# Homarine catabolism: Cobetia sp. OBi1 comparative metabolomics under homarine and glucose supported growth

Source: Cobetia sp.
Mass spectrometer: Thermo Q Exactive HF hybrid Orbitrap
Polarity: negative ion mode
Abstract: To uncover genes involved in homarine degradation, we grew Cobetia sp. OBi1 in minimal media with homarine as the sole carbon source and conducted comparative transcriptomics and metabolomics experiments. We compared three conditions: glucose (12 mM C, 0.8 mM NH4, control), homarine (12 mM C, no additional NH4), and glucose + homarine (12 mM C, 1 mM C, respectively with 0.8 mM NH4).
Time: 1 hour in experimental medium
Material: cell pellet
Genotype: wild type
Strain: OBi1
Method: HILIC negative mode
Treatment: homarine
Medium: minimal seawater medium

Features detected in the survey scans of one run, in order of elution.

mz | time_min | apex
202.073 | 0.10 | 9.8e4
115.014 | 0.10 | 9.6e4
140.046 | 0.10 | 9.4e4
103.002 | 0.10 | 9.1e4
127.050 | 0.10 | 9.0e4
144.974 | 0.10 | 9.0e4
160.051 | 0.10 | 8.9e4
122.024 | 0.10 | 8.7e4
110.024 | 0.10 | 8.6e4
144.056 | 0.10 | 8.5e4
146.035 | 0.10 | 8.4e4
173.046 | 0.10 | 8.4e4
198.078 | 0.10 | 8.3e4
146.071 | 0.10 | 8.2e4
135.030 | 0.10 | 7.8e4
112.039 | 0.10 | 7.4e4
135.055 | 0.10 | 7.3e4
123.019 | 0.10 | 7.0e4
173.083 | 0.10 | 6.4e4
141.030 | 0.10 | 6.0e4
116.034 | 0.10 | 5.7e4
126.019 | 0.10 | 4.8e4
61.036 | 0.10 | 3.9e4
100.039 | 0.12 | 2.0e5
61.000 | 0.12 | 1.9e5
162.959 | 0.12 | 8.4e4
128.938 | 0.12 | 5.0e4
135.044 | 0.12 | 4.1e4
118.941 | 0.14 | 2.8e5
98.955 | 0.14 | 2.0e5
165.018 | 0.14 | 8.3e4
181.937 | 0.14 | 8.1e4
194.927 | 0.14 | 5.4e4
129.018 | 0.14 | 5.1e4
92.020 | 0.14 | 3.3e4
201.981 | 0.17 | 2.6e5
144.007 | 0.17 | 4.9e4
171.102 | 0.17 | 3.0e4
130.930 | 0.19 | 7.9e4
157.086 | 0.19 | 3.3e4
